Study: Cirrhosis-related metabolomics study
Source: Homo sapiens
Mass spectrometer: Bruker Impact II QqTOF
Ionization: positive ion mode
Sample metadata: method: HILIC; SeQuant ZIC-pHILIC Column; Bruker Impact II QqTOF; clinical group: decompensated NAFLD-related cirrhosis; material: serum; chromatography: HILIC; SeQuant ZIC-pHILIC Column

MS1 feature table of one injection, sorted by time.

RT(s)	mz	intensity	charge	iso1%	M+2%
1582	315.234	1.0e3	-	-	-
1582	173.985	5.9e2	-	-	-
1582	177.006	4.9e2	-	-	-
1583	201.096	8.0e2	-	-	-
1583	305.965	5.1e2	-	-	-
1586	143.018	5.6e2	-	-	-
1587	217.037	6.2e2	-	-	-
1587	161.065	4.9e2	-	-	-
1587	128.070	6.9e2	-	-	-
1588	157.017	7.9e2	-	-	-
1588	126.054	5.4e2	-	-	-
1588	172.988	4.9e2	-	-	-
1589	305.966	6.2e2	-	-	-
1589	177.059	5.4e2	-	-	-
1589	158.996	5.2e2	-	-	-
1591	179.039	4.3e2	-	-	-
1591	81.031	1.0e3	-	-	-
1592	219.071	7.9e2	-	-	-
1592	161.065	5.8e2	-	-	-
1594	158.996	7.1e2	-	-	-
1594	73.065	4.6e2	-	-	-
1594	203.076	1.4e3	-	-	-
1595	132.101	4.0e2	-	-	-
1596	82.026	6.7e2	-	-	-
1597	104.993	7.3e2	-	-	-
1598	101.008	4.5e2	-	-	-
1598	177.060	5.0e2	-	-	-
1598	175.028	6.7e2	-	-	-
1598	201.096	5.9e2	-	-	-
1600	329.211	6.2e2	-	-	-
1600	163.018	8.2e2	-	-	-
1601	305.966	6.5e2	-	-	-
1602	221.086	1.2e3	-	-	-
1602	158.995	4.6e2	-	-	-
1603	141.039	9.8e2	-	-	-
1604	125.071	6.3e2	-	-	-
1605	161.065	5.3e2	-	-	-
1607	172.988	4.6e2	-	-	-
1609	143.018	5.5e2	-	-	-
1609	217.038	7.7e2	-	-	-
1610	201.060	1.1e3	-	-	-
1610	173.984	5.6e2	-	-	-
1610	132.102	4.1e2	-	-	-
1611	172.990	4.3e2	-	-	-
1612	179.040	6.6e2	-	-	-
1613	161.029	6.7e2	-	-	-
1616	305.967	6.8e2	-	-	-
1616	312.204	5.5e2	-	-	-
1616	159.050	1.5e3	-	-	-
1616	172.988	5.4e2	-	-	-
1617	143.018	5.8e2	-	-	-
1617	177.061	4.3e2	-	-	-
1618	81.031	6.9e2	-	-	-
1618	173.984	6.6e2	-	-	-
1618	82.026	8.2e2	-	-	-
1621	305.966	4.6e2	-	-	-
1622	125.071	5.3e2	-	-	-
1623	175.027	5.3e2	-	-	-
1623	158.996	6.1e2	-	-	-
1623	329.212	6.1e2	-	-	-
1624	315.231	1.2e3	-	-	-
1624	128.070	6.7e2	-	-	-
1625	201.096	6.2e2	-	-	-
1626	102.055	4.8e2	-	-	-
1626	217.038	5.9e2	-	-	-
1626	161.065	7.3e2	-	-	-
1626	125.070	4.7e2	-	-	-
1627	305.965	4.6e2	-	-	-
1628	163.018	6.3e2	-	-	-
1628	143.019	5.8e2	-	-	-
1630	219.071	6.3e2	-	-	-
1630	98.995	4.3e2	-	-	-
1633	217.038	5.4e2	-	-	-
1633	128.070	5.8e2	-	-	-
1633	161.030	6.7e2	-	-	-
1635	172.988	4.3e2	-	-	-
1637	82.026	6.9e2	-	-	-
1637	219.071	5.2e2	-	-	-
1638	104.993	4.7e2	-	-	-
1639	315.229	4.7e2	-	-	-
1641	229.197	5.3e2	-	-	-
1641	126.055	6.0e2	-	-	-
1641	175.027	4.5e2	-	-	-
1642	161.066	5.1e2	-	-	-
1643	163.018	6.0e2	-	-	-
1644	157.017	7.8e2	-	-	-
1645	81.031	9.9e2	-	-	-
1647	155.106	1.0e3	-	-	-
1647	454.289	8.9e2	-	-	-
1647	311.294	7.6e2	-	-	-
1647	329.006	7.1e2	-	-	-
1649	681.485	9.6e2	-	-	-
1650	149.023	1.5e3	-	-	-
1650	313.145	8.2e2	-	-	-
1650	255.231	6.6e2	-	-	-
1650	221.118	5.3e2	-	-	-
1651	222.146	6.4e2	-	-	-
1651	476.280	5.6e2	-	-	-
1652	107.967	1.2e3	-	-	-
1652	251.180	7.1e2	-	-	-
